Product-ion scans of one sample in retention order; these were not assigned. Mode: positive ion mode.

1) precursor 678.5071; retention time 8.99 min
- 10-100%: 184.073 523.472 524.475
- 0-10%: 60.083 69.071 71.087 85.101 95.084 96.094 100.120 109.103 111.116 123.043 123.115 123.131 128.105 137.131 141.163 147.117 151.149 169.132 207.210 225.224 226.221 227.134 292.294 299.256 351.255 398.292 525.475 527.620 537.482 538.491 539.368 554.363 607.381

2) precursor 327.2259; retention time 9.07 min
- 10-100%: 86.097 186.220 187.236 224.210 229.107 241.081 255.120 286.981

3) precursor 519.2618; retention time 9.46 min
- 10-100%: 519.261
- 0-10%: 104.106 109.075 127.074 133.105 159.058 199.090 237.146 253.183 293.171 308.154 313.277 363.174 369.328 371.242 443.292 483.368 517.403

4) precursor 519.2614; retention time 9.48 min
- 10-100%: 519.263
- 0-10%: 118.085 132.102 134.098 137.107 183.060 185.130 239.089 267.115 267.288 307.109 308.115 313.277 337.077 357.286 363.160 364.172 479.028 481.295 504.529 517.394

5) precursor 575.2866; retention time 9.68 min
- 10-100%: 101.070 455.339 575.285
- 0-10%: 72.080 83.094 84.093 93.072 102.056 111.040 135.119 151.155 162.911 165.051 180.106 194.191 197.114 210.119 224.107 227.134 231.135 232.209 242.995 249.107 291.166 293.179 313.265 330.161 333.134 334.184 345.160 377.269 455.376 457.400 471.880 519.263 528.426

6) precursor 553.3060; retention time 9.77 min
- 10-100%: 264.268 363.173 551.393 551.632 553.305
- 0-10%: 123.043 169.087 181.086 197.079 223.091 236.127 237.128 252.271 254.139 265.271 267.115 280.304 282.287 293.144 294.316 295.121 296.295 307.108 351.186 364.171 377.218 391.278 419.238 421.288 451.264 511.295 524.328 537.354 546.213 550.628 551.350

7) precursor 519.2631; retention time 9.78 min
- 10-100%: 519.262
- 0-10%: 123.039 132.106 135.046 135.078 151.076 166.061 171.114 179.067 181.081 223.096 253.104 255.117 277.145 299.126 307.101 311.185 329.125 329.154 330.159 356.160 361.200 363.177 397.175 444.218 459.252 517.364

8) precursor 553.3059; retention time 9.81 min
- 10-100%: 363.176 551.393 551.632 553.305
- 0-10%: 132.104 137.096 179.071 183.176 193.079 195.092 211.093 230.155 237.128 252.273 253.137 264.269 265.273 283.264 285.148 294.318 295.148 299.357 307.109 308.118 327.251 331.223 345.151 365.183 366.197 369.316 391.286 412.365 413.272 475.289 510.278 550.633

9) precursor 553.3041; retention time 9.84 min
- 10-100%: 149.129 264.268 307.110 363.170 419.236 551.398 551.633 553.306
- 0-10%: 85.103 121.059 137.057 143.119 149.024 162.028 170.056 183.059 239.125 249.146 251.041 261.186 265.278 279.116 283.285 287.158 295.184 299.348 307.156 313.181 338.170 364.181 420.236 443.292 495.300 511.302 516.511 529.610

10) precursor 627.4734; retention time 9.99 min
- 10-100%: 233.189 308.257 309.261 377.279 627.472
- 0-10%: 102.055 127.086 196.130 197.134 234.193 310.263 334.241 378.281 525.895 526.895 527.899 544.911

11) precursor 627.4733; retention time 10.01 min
- 10-100%: 233.189 308.257 309.262 377.280 378.283 627.474
- 0-10%: 102.054 103.054 121.066 127.086 177.124 196.133 234.195 310.262 334.239 379.286 457.322 515.345 525.893 526.892 527.894 543.909

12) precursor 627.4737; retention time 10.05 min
- 10-100%: 233.189 308.258 309.263 377.281 378.283 525.896 627.475
- 0-10%: 102.060 126.064 136.049 139.081 149.128 150.985 153.054 165.058 196.134 223.093 260.169 267.122 310.260 341.155 355.936 359.354 376.860 379.284 457.311 526.896 527.901 543.908 544.913 546.402 546.907 561.912 595.458 621.620 625.352

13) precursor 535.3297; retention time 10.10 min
- 10-100%: 251.045 282.279 299.308 307.109 363.172 364.175 419.234 420.236 497.278 498.281
- 0-10%: 139.051 171.119 177.088 179.070 185.172 195.955 237.114 249.146 252.049 258.147 281.295 293.172 299.287 307.159 308.112 309.118 365.176 376.172 381.184 421.241 441.212 457.359 474.311 475.297 476.294 499.456

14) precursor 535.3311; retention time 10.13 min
- 10-100%: 251.046 282.279 307.110 363.172 364.174 419.234 420.240 497.280
- 0-10%: 93.071 95.084 97.066 109.101 111.085 153.054 181.083 185.148 233.116 252.052 258.152 269.136 281.294 283.283 299.305 308.115 311.114 321.166 380.192 381.191 413.320 421.234 441.215 457.350 475.295 476.303 498.283 533.461

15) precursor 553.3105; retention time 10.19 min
- 10-100%: 237.112 251.047 264.271 307.108 363.172 364.176 419.237 420.239 551.632
- 0-10%: 121.110 123.041 159.080 193.188 223.097 225.106 233.117 280.259 282.274 295.153 296.252 297.260 298.347 299.301 308.104 314.292 326.129 353.164 365.187 366.200 391.177 460.402 475.297 477.475 510.312 550.635 551.518

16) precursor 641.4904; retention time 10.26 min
- 10-100%: 102.055 233.190 234.194 334.240 391.293 641.487
- 0-10%: 103.063 123.041 123.117 135.083 153.095 153.120 165.116 166.098 170.118 181.086 239.233 243.169 254.104 258.183 264.126 268.099 292.124 297.173 303.231 305.300 329.158 335.241 343.171 397.274 411.200 521.911 540.447 559.424 560.413 639.400

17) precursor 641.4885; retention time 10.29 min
- 10-100%: 102.055 233.189 234.191 334.238 391.295 641.490
- 0-10%: 103.059 123.041 124.120 133.100 135.080 149.102 151.072 154.060 166.098 176.152 177.128 178.128 181.080 184.070 191.180 192.076 193.085 198.109 235.197 251.121 290.237 314.161 321.240 322.200 339.152 392.297 427.348 561.380 639.344 639.427

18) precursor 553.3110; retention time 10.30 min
- 10-100%: 282.279 296.258 307.110 363.171 364.176 419.235 475.301 551.632 553.308
- 0-10%: 79.019 80.053 101.020 114.092 116.034 126.054 139.112 141.093 195.096 205.084 251.046 251.121 264.282 281.045 283.290 295.273 297.261 299.311 305.181 335.236 345.160 356.249 360.127 365.185 471.364 497.217 550.633

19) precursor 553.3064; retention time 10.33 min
- 10-100%: 251.050 282.278 295.278 307.109 308.116 363.173 364.178 419.231 551.630
- 0-10%: 96.091 112.013 120.090 123.044 195.096 240.157 252.057 253.053 267.288 279.237 288.160 293.133 295.163 296.095 296.260 297.264 299.303 313.284 420.245 472.374 475.300 549.444 550.582 550.639 551.379 551.455 551.591

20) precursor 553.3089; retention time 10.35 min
- 10-100%: 251.050 307.109 363.174 364.174 419.237 475.301 551.630 553.311
- 0-10%: 80.053 83.060 85.101 104.073 123.079 138.063 153.052 179.068 193.087 195.098 195.206 198.087 207.212 208.138 264.271 281.293 282.281 284.271 295.272 308.112 321.167 365.183 420.235 467.190 471.358 471.948 551.379 551.413

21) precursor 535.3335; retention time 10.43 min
- 10-100%: 251.045 282.279 307.109 363.171 364.180 419.236 420.237 475.296 497.280
- 0-10%: 109.104 123.116 137.140 145.123 151.079 205.117 207.124 209.112 229.152 265.132 265.204 269.128 281.294 299.307 307.148 308.099 311.107 324.329 325.126 367.430 389.302 393.257 409.254 420.273 441.228 447.275 535.328

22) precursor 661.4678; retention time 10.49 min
- 10-100%: 489.353 551.327 608.399 661.465
- 0-10%: 123.117 131.047 155.108 161.121 163.121 190.095 195.101 206.103 215.133 239.086 243.115 252.269 271.100 275.192 284.117 361.242 380.213 405.215 417.219 439.202 440.201 489.322 490.361 495.271 496.274 533.748 551.375 607.393

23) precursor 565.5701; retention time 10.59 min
- 10-100%: 281.296 282.279 283.286 299.306 309.328 310.309 311.311 327.334 565.569
- 0-10%: 210.085 233.078 263.134 277.244 300.301 310.266 312.327 323.155 323.181 328.337 329.149 363.172 375.174 408.359 441.355 450.423 505.281 527.890

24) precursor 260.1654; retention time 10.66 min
- 10-100%: 175.062 189.080 260.166
- 0-10%: 130.068 146.060 147.073 150.044 173.082 188.068 258.153

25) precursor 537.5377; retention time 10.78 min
- 10-100%: 281.296 282.278 283.284 299.306 300.309
- 0-10%: 61.075 69.068 81.033 123.115 157.098 229.110 281.346 311.179 313.168 363.166 364.180 365.179 441.216 497.279 537.533

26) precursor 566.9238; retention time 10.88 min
- 10-100%: 264.266 265.275 281.294 282.278 283.285 299.306 300.306 309.328 310.309 311.310 327.337
- 0-10%: 105.000 139.071 166.097 177.113 191.176 236.037 272.192 294.148 295.153 296.921 300.912 301.778 309.906 312.324 313.920 326.165 391.249 449.242 544.909 564.368 564.614

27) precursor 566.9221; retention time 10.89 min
- 10-100%: 264.268 265.269 281.297 282.279 283.282 299.305 309.329 310.308 312.313 327.339 328.337
- 0-10%: 101.068 102.988 123.043 137.056 153.055 197.080 223.097 237.116 239.110 239.130 284.300 300.306 301.201 307.112 311.148 311.315 313.317 317.141 366.135 445.401 473.258 526.905 527.904 564.615 565.294

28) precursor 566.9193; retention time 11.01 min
- 10-100%: 281.295 282.278 283.284 299.304 309.320 310.309 311.309 327.334
- 0-10%: 151.038 178.092 181.087 209.078 223.094 237.108 251.125 264.266 267.075 280.158 281.134 300.305 312.323 313.177 318.929 320.269 328.338 343.140 366.189 393.218 419.256 468.887 525.887 526.895 529.886 547.562

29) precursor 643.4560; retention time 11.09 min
- 10-100%: 387.213 643.452
- 0-10%: 118.120 147.119 153.151 156.067 161.095 166.095 198.149 251.090 297.129 339.132 339.163 341.158 345.209 365.196 443.343 523.892 619.264 641.437 641.497

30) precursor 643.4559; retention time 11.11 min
- 10-100%: 123.043 643.454
- 0-10%: 100.080 122.103 169.150 181.075 195.140 253.102 255.120 273.171 292.203 293.178 323.147 325.167 329.154 339.143 366.244 387.194 387.219 641.332

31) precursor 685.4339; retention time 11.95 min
- 10-100%: 685.434
- 0-10%: 372.966

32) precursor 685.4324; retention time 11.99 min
- 10-100%: 685.430
- 0-10%: 301.115 401.211 502.762 682.976

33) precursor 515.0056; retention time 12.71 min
- 10-100%: 104.992 186.994 268.997
- 0-10%: 105.996 187.999 210.049 269.999

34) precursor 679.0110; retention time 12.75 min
- 10-100%: 104.992 186.994 268.997 433.003
- 0-10%: 187.998 210.048 228.983 269.999 271.001 351.001 352.969 434.007 515.006

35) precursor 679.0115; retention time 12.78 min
- 10-100%: 104.991 186.993 268.995
- 0-10%: 187.996 210.049 228.984 270.001 270.998 311.295 351.000 433.002 434.009 515.009

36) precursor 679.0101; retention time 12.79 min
- 10-100%: 186.994 268.996 433.001
- 0-10%: 104.992 187.997 210.044 228.983 270.001 270.997 350.998 434.008 515.008

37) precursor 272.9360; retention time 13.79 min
- 10-100%: 98.975 142.954 173.959
- 0-10%: 84.044 98.867 114.956 116.984 125.094 130.105 131.002 138.067 152.937 154.015 154.939 156.965 158.023 160.030 165.914 166.138 170.930 172.939 172.992 173.028 175.080 181.139 183.049 185.987 189.115 192.956 194.022 213.073 213.926 233.068 258.917

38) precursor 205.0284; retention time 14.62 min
- 10-100%: 99.068 101.016 103.000 104.991 107.064 145.007 163.017
- 0-10%: 103.957 131.947 132.999 133.956 137.014 141.014 146.020 152.937 154.974 164.036 165.961

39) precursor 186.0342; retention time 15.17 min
- 10-100%: 101.016 102.997 145.007 163.017
- 0-10%: 81.045 84.999 104.989 112.943 119.030 121.008 125.964 146.019 159.012 168.981

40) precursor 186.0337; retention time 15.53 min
- 10-100%: 101.018 102.037 102.997 121.007 145.007 163.025
- 0-10%: 108.960 119.028 127.106 132.998 142.950 144.968 146.022

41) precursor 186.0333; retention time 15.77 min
- 10-100%: 101.017 102.997 104.992 121.009 133.000 144.024 145.008 163.018
- 0-10%: 59.010 78.998 84.003 104.007 104.877 110.070 131.002 144.971 145.900 146.016

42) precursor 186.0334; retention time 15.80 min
- 10-100%: 101.017 102.998 121.007 131.002 132.998 145.007 163.021
- 0-10%: 119.028 146.015

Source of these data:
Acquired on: impact
Preparation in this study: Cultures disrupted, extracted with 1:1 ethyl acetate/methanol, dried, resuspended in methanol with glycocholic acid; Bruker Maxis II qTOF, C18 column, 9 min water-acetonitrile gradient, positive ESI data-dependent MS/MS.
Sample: medium: Cordwell artificial sputum medium; setting: static 24-well plate, 37 C; time: 72 h; run type: medium control
Dataset: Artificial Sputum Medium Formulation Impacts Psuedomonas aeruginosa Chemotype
